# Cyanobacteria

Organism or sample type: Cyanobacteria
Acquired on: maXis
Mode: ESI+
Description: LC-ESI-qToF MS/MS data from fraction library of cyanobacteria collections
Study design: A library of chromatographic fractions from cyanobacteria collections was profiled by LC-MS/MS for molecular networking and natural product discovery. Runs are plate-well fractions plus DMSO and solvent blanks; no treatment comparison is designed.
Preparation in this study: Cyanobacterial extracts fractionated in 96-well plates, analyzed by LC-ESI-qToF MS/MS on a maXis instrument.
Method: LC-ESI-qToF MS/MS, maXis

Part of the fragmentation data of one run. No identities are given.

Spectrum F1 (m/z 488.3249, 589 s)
# M/Z, I(rel)
488.331, 1000
486.799, 30
486.285, 55
485.848, 31
485.379, 44
485.294, 25
485.225, 25
478.341, 34
477.837, 57
453.295, 31
395.233, 31
361.108, 31
351.198, 31
350.198, 48
319.258, 27
267.165, 29
265.976, 33
254.290, 24
248.949, 26
232.130, 25
226.953, 38
217.109, 25
188.102, 30
166.091, 30
161.056, 27
158.959, 30
133.084, 30
132.986, 24

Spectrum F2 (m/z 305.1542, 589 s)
# M/Z, I(rel)
305.159, 1000
303.124, 103
290.189, 80
272.175, 107
269.855, 66
260.895, 68
258.170, 69
219.927, 75
177.090, 91
158.967, 112

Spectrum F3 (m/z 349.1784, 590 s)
# M/Z, I(rel)
349.183, 1000
347.303, 80
347.249, 54
347.173, 84
347.141, 89
347.095, 59
316.123, 69
309.905, 92
302.730, 85
293.208, 64
281.255, 60
264.929, 64
242.111, 101
227.202, 102
216.926, 111
215.149, 77
207.099, 77
185.132, 70
158.959, 65
130.083, 60
100.973, 87

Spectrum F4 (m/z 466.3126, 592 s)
# M/Z, I(rel)
466.316, 1000
464.315, 56
463.777, 72
463.376, 63
463.294, 250
455.349, 86
449.372, 91
441.129, 82
429.272, 61
408.316, 94
399.152, 70
331.118, 91
329.693, 80
329.126, 87
314.970, 79
269.111, 79
262.931, 73
237.065, 75
233.156, 61
226.955, 136
133.092, 87

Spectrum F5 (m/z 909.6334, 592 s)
# M/Z, I(rel)
907.468, 345
905.699, 672
904.569, 454
873.630, 320
806.939, 328
706.426, 328
702.968, 437
702.872, 320
636.819, 345
634.873, 387
597.744, 328
590.801, 353
566.879, 328
557.506, 336
537.276, 412
512.868, 328
504.939, 437
388.857, 311
365.223, 328
362.929, 320
351.242, 311
346.914, 370
294.941, 345
245.101, 361
242.916, 328
226.949, 1000
197.974, 370
158.964, 622

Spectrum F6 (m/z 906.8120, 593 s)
# M/Z, I(rel)
904.702, 690
903.845, 364
902.579, 380
862.829, 457
843.467, 349
837.571, 364
770.857, 954
734.264, 434
663.847, 349
651.883, 481
634.872, 682
566.894, 357
508.595, 372
440.962, 411
414.889, 388
409.137, 403
404.929, 349
382.304, 357
362.948, 411
362.917, 341
359.031, 364
311.332, 341
301.201, 364
277.138, 349
256.963, 341
246.115, 357
226.951, 1000
158.973, 403

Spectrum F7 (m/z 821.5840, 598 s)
# M/Z, I(rel)
821.594, 1000
817.578, 42
776.911, 45
770.871, 41
750.786, 47
747.697, 39
739.573, 36
690.892, 38
634.875, 73
627.886, 37
616.889, 37
614.474, 38
569.324, 39
566.896, 37
515.868, 38
498.178, 40
430.914, 39
399.266, 44
391.105, 37
388.865, 37
362.917, 71
285.079, 58
280.898, 39
270.853, 44
242.936, 51
226.952, 38
158.962, 67
150.936, 46

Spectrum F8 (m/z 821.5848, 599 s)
# M/Z, I(rel)
821.596, 1000
818.683, 48
818.410, 46
817.158, 62
814.611, 49
786.386, 56
777.499, 49
683.423, 51
643.950, 71
637.281, 63
481.896, 48
470.877, 51
462.900, 46
455.935, 53
401.309, 46
357.201, 56
341.041, 48
339.683, 65
315.242, 65
315.157, 53
286.900, 53
262.186, 48
238.901, 45
226.950, 85
222.110, 52
154.025, 48
137.019, 59
135.014, 53

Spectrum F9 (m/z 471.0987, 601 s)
# M/Z, I(rel)
471.106, 1000
469.383, 90
469.352, 80
469.294, 131
468.809, 113
468.334, 54
466.830, 64
464.717, 59
451.357, 47
437.296, 58
427.323, 54
406.212, 69
397.166, 58
324.901, 54
294.887, 47
288.047, 59
269.950, 53
265.962, 67
265.175, 48
210.071, 52
200.953, 48
185.894, 47
174.110, 98
173.137, 50
172.115, 155
135.004, 58
133.092, 62
116.052, 98

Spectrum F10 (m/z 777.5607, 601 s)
# M/Z, I(rel)
777.570, 1000
774.510, 76
743.470, 68
733.314, 67
715.787, 62
708.337, 65
695.372, 61
638.799, 73
634.620, 106
577.846, 68
521.421, 65
490.867, 84
445.218, 86
437.854, 59
435.197, 89
434.919, 70
413.338, 70
411.850, 59
407.279, 58
367.069, 68
333.945, 62
245.117, 75
243.939, 86
226.954, 82
220.937, 58
214.157, 100
172.118, 61
144.083, 87

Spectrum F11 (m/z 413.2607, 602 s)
# M/Z, I(rel)
413.266, 1000
411.319, 22
411.168, 25
399.322, 27
398.257, 23
396.234, 21
395.351, 27
389.170, 23
382.331, 26
372.161, 41
371.448, 22
371.260, 23
371.167, 45
352.282, 33
347.228, 25
337.142, 25
323.217, 21
315.157, 27
302.142, 25
301.145, 50
278.282, 25
274.098, 23
253.139, 21
247.885, 21
209.047, 25
185.815, 25
158.997, 31
158.959, 27

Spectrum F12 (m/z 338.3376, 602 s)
# M/Z, I(rel)
338.342, 1000
323.312, 61
322.322, 77
321.317, 235
303.304, 163
299.700, 59
296.329, 61
269.257, 58
264.203, 58
261.264, 57
258.864, 58
255.258, 58
251.233, 57
226.215, 101
213.208, 67
212.201, 58
200.947, 61
199.185, 58
168.146, 54
164.147, 65
151.146, 54
149.130, 88
135.113, 54
129.111, 58
125.099, 62
123.115, 63
121.104, 59
96.096, 75

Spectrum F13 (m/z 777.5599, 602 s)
# M/Z, I(rel)
777.569, 1000
774.866, 130
773.497, 65
573.024, 65
561.492, 67
505.385, 62
442.879, 85
441.291, 113
416.991, 67
414.266, 69
413.271, 98
395.378, 62
386.247, 78
381.872, 96
371.166, 108
360.336, 62
342.052, 80
307.310, 77
300.124, 83
266.177, 65
263.085, 72
243.922, 78
226.952, 202
192.032, 88
158.966, 98
145.113, 88
144.082, 64
137.023, 75

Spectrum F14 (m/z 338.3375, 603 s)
# M/Z, I(rel)
338.342, 1000
322.315, 125
321.316, 249
320.334, 25
310.314, 24
303.303, 67
282.279, 50
268.261, 56
265.249, 24
254.251, 65
240.230, 39
226.211, 47
209.188, 43
181.158, 27
167.145, 38
156.138, 41
150.138, 26
142.119, 31
139.148, 44
135.006, 49
126.134, 26
123.117, 23
111.084, 29
110.103, 24
109.101, 29
100.078, 23
96.090, 32
95.084, 36

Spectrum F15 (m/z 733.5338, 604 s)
# M/Z, I(rel)
733.541, 1000
731.697, 58
731.503, 58
711.804, 59
698.445, 80
694.951, 63
606.919, 55
554.361, 56
505.372, 66
478.368, 59
439.199, 65
434.312, 58
430.914, 56
425.298, 68
419.270, 65
417.214, 54
412.011, 54
387.183, 65
357.245, 62
294.937, 55
287.865, 73
254.880, 56
226.948, 159
217.105, 65
217.053, 62
162.946, 72
128.955, 59
72.031, 96

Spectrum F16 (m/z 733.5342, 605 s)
# M/Z, I(rel)
733.542, 1000
731.924, 47
729.607, 67
678.908, 55
653.962, 76
645.374, 53
597.782, 51
574.411, 55
536.077, 61
498.898, 74
456.457, 52
455.310, 56
442.814, 48
429.300, 56
399.211, 60
362.927, 57
356.914, 71
320.863, 52
262.105, 46
244.924, 53
243.944, 65
227.208, 48
226.950, 84
223.155, 73
204.213, 53
203.074, 66
158.959, 118
73.886, 75

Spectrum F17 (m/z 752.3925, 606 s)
# M/Z, I(rel)
750.517, 85
750.371, 89
729.422, 85
716.436, 79
713.376, 93
712.384, 268
712.176, 93
711.380, 665
710.377, 452
710.233, 113
709.380, 1000
694.333, 77
683.423, 157
625.305, 97
533.192, 83
500.993, 93
497.405, 81
413.273, 87
403.329, 89
392.304, 87
391.281, 87
385.231, 89
330.249, 81
243.180, 87
232.888, 85
226.950, 127
159.967, 89
158.979, 81

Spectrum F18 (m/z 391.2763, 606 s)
# M/Z, I(rel)
391.278, 1000
389.252, 111
389.174, 253
389.105, 194
324.882, 102
315.142, 130
281.024, 114
279.915, 114
279.269, 108
270.244, 157
269.250, 154
226.956, 111
219.213, 145
185.880, 120
184.891, 114
167.032, 86
150.025, 108
149.022, 543

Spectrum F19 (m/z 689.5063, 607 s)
# M/Z, I(rel)
689.514, 1000
687.562, 91
687.389, 121
686.432, 99
685.717, 58
685.454, 159
664.882, 61
623.942, 61
569.437, 64
511.110, 64
503.071, 66
431.087, 61
430.902, 61
425.926, 61
379.922, 70
306.895, 64
282.882, 61
278.883, 60
266.956, 64
262.924, 63
242.925, 89
226.948, 155
226.905, 66
217.111, 88
214.119, 58
207.090, 57
193.189, 63
158.967, 73

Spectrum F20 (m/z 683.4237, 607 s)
# M/Z, I(rel)
683.430, 1000
681.474, 90
680.438, 74
677.379, 82
675.960, 96
662.433, 72
625.235, 70
613.332, 78
519.150, 74
515.344, 70
495.259, 86
480.922, 76
430.915, 76
416.199, 78
373.225, 82
362.932, 82
349.780, 76
324.004, 78
311.301, 97
297.282, 88
287.088, 82
263.192, 82
260.888, 70
238.070, 88
227.121, 78
226.954, 113
203.051, 121
149.042, 111

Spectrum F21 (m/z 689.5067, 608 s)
# M/Z, I(rel)
689.516, 1000
687.658, 50
687.441, 74
687.365, 46
686.514, 76
686.435, 102
685.428, 84
677.720, 52
667.815, 38
653.264, 35
643.181, 36
620.843, 37
552.877, 36
504.322, 42
447.895, 40
430.904, 39
422.842, 37
420.884, 50
362.951, 37
337.032, 40
318.152, 39
270.237, 37
265.966, 34
226.950, 60
156.074, 42
151.124, 34
115.115, 35
102.070, 49

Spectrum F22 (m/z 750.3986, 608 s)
# M/Z, I(rel)
737.154, 57
720.430, 89
712.381, 218
711.549, 60
711.373, 407
710.381, 377
709.591, 60
709.377, 1000
709.262, 56
696.323, 59
693.342, 63
624.274, 56
570.454, 59
538.872, 76
516.807, 63
514.860, 60
487.187, 56
475.364, 72
442.307, 57
393.217, 79
346.798, 63
313.269, 69
277.234, 63
226.952, 106
216.083, 55
200.947, 63
199.075, 62
175.004, 66

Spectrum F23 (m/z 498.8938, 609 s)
# M/Z, I(rel)
497.325, 78
496.826, 70
496.562, 66
496.321, 194
495.830, 107
495.579, 208
495.303, 70
466.325, 131
463.272, 89
458.947, 98
455.311, 144
455.127, 70
449.325, 72
432.820, 83
429.321, 67
428.276, 72
362.926, 93
273.150, 92
257.269, 84
228.961, 118
227.955, 93
226.950, 1000
217.117, 66
193.810, 66
190.980, 72
187.062, 69
158.960, 125
116.052, 67

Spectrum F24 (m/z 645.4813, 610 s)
# M/Z, I(rel)
643.550, 681
643.442, 927
643.262, 580
642.954, 609
642.412, 971
641.512, 652
641.421, 1000
629.412, 739
601.421, 638
581.343, 551
512.430, 725
473.107, 739
471.109, 580
459.280, 623
442.157, 638
431.927, 754
431.141, 580
413.896, 638
372.015, 652
371.166, 580
362.944, 609
332.963, 566
294.934, 536
257.096, 536
230.867, 536
226.954, 957
200.124, 638
120.002, 536

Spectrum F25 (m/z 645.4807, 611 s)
# M/Z, I(rel)
643.419, 540
643.377, 610
642.948, 760
642.605, 630
642.423, 570
641.609, 440
628.289, 480
602.442, 470
602.315, 530
581.060, 440
578.903, 430
558.671, 500
542.292, 450
537.262, 500
508.899, 580
505.287, 420
452.740, 520
451.187, 430
442.862, 1000
421.894, 450
362.930, 460
337.145, 520
306.895, 440
304.116, 460
216.924, 470
216.900, 560
211.069, 420
195.000, 510

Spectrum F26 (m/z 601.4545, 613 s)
# M/Z, I(rel)
599.332, 284
599.270, 330
598.554, 486
598.395, 349
598.351, 385
567.991, 404
567.886, 385
558.827, 395
532.852, 330
528.300, 450
474.251, 330
473.298, 358
469.924, 284
451.137, 404
437.237, 422
430.910, 385
420.881, 450
398.901, 330
388.143, 340
362.944, 440
319.233, 376
311.016, 330
306.899, 431
270.978, 385
259.944, 505
232.090, 385
226.954, 1000

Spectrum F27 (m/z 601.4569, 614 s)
# M/Z, I(rel)
601.462, 1000
599.389, 91
598.904, 120
598.406, 189
598.259, 133
590.796, 89
581.471, 94
567.261, 80
537.991, 96
532.287, 83
530.136, 94
464.910, 104
463.860, 85
457.231, 109
443.259, 91
430.916, 96
420.890, 87
405.221, 102
387.367, 100
349.152, 94
325.227, 100
292.077, 89
281.011, 94
271.243, 83
266.895, 91
241.216, 91
214.163, 137
148.000, 96

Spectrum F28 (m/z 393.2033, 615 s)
# M/Z, I(rel)
393.209, 1000
391.325, 30
391.273, 28
391.223, 39
391.191, 34
390.263, 76
362.322, 30
351.174, 27
327.939, 27
325.267, 35
325.059, 32
323.169, 31
322.148, 48
315.104, 27
312.896, 33
288.923, 31
235.138, 34
226.949, 29
221.150, 32
209.157, 36
207.015, 29
174.110, 30
150.023, 39
149.025, 85
133.977, 30

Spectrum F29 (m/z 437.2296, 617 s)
# M/Z, I(rel)
437.234, 1000
435.284, 54
435.213, 123
434.993, 72
434.873, 78
434.370, 64
434.289, 201
399.179, 72
372.212, 83
371.151, 129
330.879, 113
320.868, 85
303.898, 105
302.062, 85
301.181, 81
285.113, 91
239.153, 91
236.146, 113
227.202, 95
184.885, 87
172.112, 87
158.959, 89
155.072, 72
131.036, 87

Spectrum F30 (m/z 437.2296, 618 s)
# M/Z, I(rel)
437.236, 1000
435.287, 127
434.288, 158
393.076, 70
375.251, 63
372.162, 79
371.162, 127
367.192, 53
366.990, 60
321.858, 67
320.858, 63
300.979, 70
252.877, 76
220.952, 89
216.918, 76
162.905, 62
155.067, 70
154.965, 74

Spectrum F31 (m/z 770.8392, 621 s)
# M/Z, I(rel)
702.871, 369
697.678, 117
638.869, 123
638.778, 160
636.900, 117
634.877, 582
631.386, 126
613.424, 132
608.926, 145
566.877, 326
480.870, 145
478.795, 132
461.056, 141
434.898, 126
430.907, 135
426.896, 148
418.842, 114
389.195, 120
369.357, 132
368.225, 114
362.924, 249
294.942, 452
272.911, 151
227.954, 138
226.951, 1000
158.960, 148
134.999, 123
133.068, 123

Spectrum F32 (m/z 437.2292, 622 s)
# M/Z, I(rel)
435.282, 628
435.217, 713
434.289, 1000
406.227, 393
371.151, 798
369.089, 404
336.868, 489
320.848, 479
300.967, 882
252.898, 638
232.980, 393
227.205, 436
209.042, 372
184.887, 393
172.115, 521
158.967, 585
149.030, 830
135.122, 457

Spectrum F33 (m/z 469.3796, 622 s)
# M/Z, I(rel)
469.386, 1000
467.333, 148
467.284, 117
467.252, 111
466.809, 80
466.525, 76
466.379, 92
466.320, 78
427.285, 201
414.378, 86
405.125, 101
400.215, 90
395.153, 82
374.207, 107
339.155, 86
336.934, 76
287.139, 86
286.024, 94
268.021, 92
265.965, 94
264.941, 107
226.953, 96
213.049, 86
200.959, 96
172.111, 90
163.078, 96
128.143, 86
116.051, 133

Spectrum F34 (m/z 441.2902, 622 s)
# M/Z, I(rel)
439.775, 290
439.329, 278
439.274, 1000
439.199, 296
438.497, 309
438.245, 228
402.234, 259
395.193, 222
376.184, 315
375.274, 290
372.169, 321
371.158, 407
357.155, 272
350.187, 420
343.165, 241
306.892, 296
240.062, 216
238.910, 272
226.954, 315
226.255, 259
225.113, 247
199.073, 222
171.007, 432

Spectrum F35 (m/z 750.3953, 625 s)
# M/Z, I(rel)
713.383, 58
712.383, 244
711.381, 483
710.383, 474
709.378, 1000
694.356, 41
693.348, 87

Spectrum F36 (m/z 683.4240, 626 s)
# M/Z, I(rel)
683.432, 1000
681.752, 79
681.421, 118
681.404, 69
651.912, 71
651.307, 72
650.911, 92
625.782, 69
613.428, 101
613.337, 88
590.413, 78
566.885, 86
549.419, 69
520.593, 63
479.212, 67
403.236, 72
387.872, 74
371.156, 63
369.146, 88
349.152, 71
309.890, 74
302.179, 71
282.043, 78
264.883, 62
263.134, 67
217.959, 72
206.154, 67
158.968, 102

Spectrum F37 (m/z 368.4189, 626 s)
# M/Z, I(rel)
368.424, 1000
350.294, 85
329.215, 65
301.171, 82
299.060, 60
233.116, 63
208.208, 73
184.888, 60
171.020, 72
136.116, 89

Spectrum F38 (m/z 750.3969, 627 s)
# M/Z, I(rel)
713.382, 57
712.380, 259
711.378, 495
710.382, 580
709.379, 1000

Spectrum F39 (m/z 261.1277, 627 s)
# M/Z, I(rel)
261.131, 1000
259.219, 39
259.152, 51
259.078, 115
257.946, 33
134.992, 34
126.902, 37

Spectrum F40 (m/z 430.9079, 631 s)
# M/Z, I(rel)
429.316, 163
429.243, 71
429.214, 63
429.185, 62
428.283, 87
415.248, 103
399.716, 70
397.285, 66
397.229, 84
389.230, 62
362.925, 66
331.191, 60
315.143, 68
312.296, 79
311.299, 71
294.949, 62
258.045, 60
243.202, 65
243.074, 63
234.961, 68
227.962, 73
226.952, 1000
203.103, 84
194.989, 63
188.973, 65
178.999, 63
158.964, 234
147.120, 60

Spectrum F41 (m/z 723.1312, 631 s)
# M/Z, I(rel)
723.142, 1000
721.517, 138
708.580, 36
702.106, 36
685.438, 54
664.929, 40
588.095, 35
554.404, 50
550.302, 42
547.505, 57
499.307, 36
481.852, 40
476.029, 39
448.933, 39
448.857, 35
441.325, 39
441.296, 38
308.271, 48
307.227, 48
295.194, 42
291.241, 37
275.924, 50
229.081, 38
226.951, 93
162.053, 47
161.018, 42
131.166, 40
68.929, 35

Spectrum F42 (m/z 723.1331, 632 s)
# M/Z, I(rel)
723.142, 1000
721.520, 53
720.784, 33
712.383, 21
703.889, 22
686.438, 30
657.458, 22
655.418, 23
651.898, 21
630.437, 23
583.875, 24
515.918, 22
504.916, 23
451.809, 21
448.950, 29
441.301, 48
430.914, 23
389.179, 30
380.819, 23
329.249, 22
307.227, 23
305.144, 20
291.226, 20
254.160, 21
249.184, 22
226.951, 36
166.126, 22
159.967, 21

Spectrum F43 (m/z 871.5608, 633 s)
# M/Z, I(rel)
871.569, 685
684.775, 69
595.878, 89
595.285, 119
594.276, 566
593.276, 1000
592.262, 351
566.891, 66
565.238, 70
535.264, 99
534.259, 128
533.249, 219
500.334, 99
461.232, 67
458.274, 67
457.267, 83
455.312, 173
455.271, 169
442.293, 89
441.290, 191
413.370, 64
362.924, 139
331.850, 79
269.966, 66
259.149, 79
226.952, 222
197.977, 66
120.013, 69

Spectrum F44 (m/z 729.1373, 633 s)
# M/Z, I(rel)
727.460, 974
727.137, 635
726.142, 723
725.548, 114
725.410, 151
725.139, 1000
686.443, 133
685.434, 166
662.607, 177
563.258, 107
467.097, 177
458.969, 109
453.888, 124
453.109, 107
444.328, 107
372.117, 100
327.961, 109
312.203, 131
311.200, 116
286.043, 175
277.122, 114
226.951, 319
223.060, 109
218.077, 103
200.953, 129
184.886, 127
171.062, 109
158.963, 172

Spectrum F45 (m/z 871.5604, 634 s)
# M/Z, I(rel)
868.622, 115
830.274, 85
608.891, 96
595.696, 80
595.316, 142
595.272, 104
594.277, 328
593.406, 94
593.272, 1000
592.461, 82
592.269, 619
582.376, 82
573.301, 85
533.249, 276
498.906, 118
458.277, 109
455.310, 172
455.277, 159
453.302, 88
441.297, 126
430.925, 146
379.845, 79
362.926, 113
353.206, 93
322.216, 79
315.154, 80
226.952, 304
200.948, 80

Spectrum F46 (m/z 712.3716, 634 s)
# M/Z, I(rel)
710.446, 113
710.165, 733
709.463, 140
709.167, 1000
708.166, 419
643.157, 97
638.849, 89
607.818, 101
522.907, 93
510.877, 93
447.913, 81
442.295, 103
441.889, 97
441.302, 111
437.874, 95
374.881, 93
371.172, 79
362.917, 132
319.973, 79
317.131, 83
309.033, 85
294.940, 231
226.949, 119
216.918, 87
215.134, 87
184.894, 130
158.960, 269
150.016, 93

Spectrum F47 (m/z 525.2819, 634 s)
# M/Z, I(rel)
525.289, 1000
523.595, 448
523.340, 76
523.281, 144
523.240, 79
522.599, 729
522.553, 114
484.324, 77
458.313, 72
457.831, 87
441.296, 72
440.161, 83
436.493, 85
416.886, 76
391.136, 70
356.137, 70
320.874, 92
304.960, 72
255.065, 109
253.871, 160
217.167, 85
199.132, 74
184.887, 96
177.109, 81
137.966, 96
129.988, 72
122.093, 85
108.083, 79

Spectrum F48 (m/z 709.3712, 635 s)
# M/Z, I(rel)
707.473, 130
707.172, 1000
706.487, 175
705.505, 132
691.609, 76
566.885, 79
534.263, 74
504.948, 100
488.880, 142
486.902, 76
441.297, 142
433.090, 87
432.929, 76
430.915, 76
405.245, 79
361.024, 76
329.209, 77
309.285, 81
302.242, 76
294.938, 112
293.171, 79
253.095, 76
227.184, 97
226.952, 522
217.082, 76
165.020, 82
158.963, 148
127.068, 74

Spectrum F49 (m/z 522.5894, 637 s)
# M/Z, I(rel)
522.592, 1000
520.568, 95
520.320, 104
519.391, 98
509.366, 122
507.415, 91
506.344, 91
499.155, 98
485.296, 197
484.350, 126
474.385, 102
455.314, 91
395.224, 104
321.863, 126
320.879, 106
299.349, 117
298.346, 91
275.887, 104
270.288, 126
252.876, 184
239.147, 122
226.963, 124
217.109, 95
215.067, 126
185.888, 106
182.983, 98
108.079, 91
102.068, 109

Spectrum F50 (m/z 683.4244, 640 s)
# M/Z, I(rel)
681.409, 791
680.554, 435
680.378, 383
679.492, 400
647.383, 383
619.572, 365
567.076, 391
515.697, 461
500.286, 348
481.888, 356
441.296, 1000
382.312, 513
344.971, 400
311.926, 409
311.292, 365
306.889, 356
273.181, 452
269.875, 365
265.960, 356
259.922, 435
257.046, 496
243.941, 383
242.935, 374
226.954, 965
158.965, 391
151.132, 383
137.128, 400
106.957, 461

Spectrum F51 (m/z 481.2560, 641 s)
# M/Z, I(rel)
481.263, 392
479.314, 30
478.320, 48
443.301, 73
442.301, 232
441.298, 1000
413.263, 38
226.952, 31
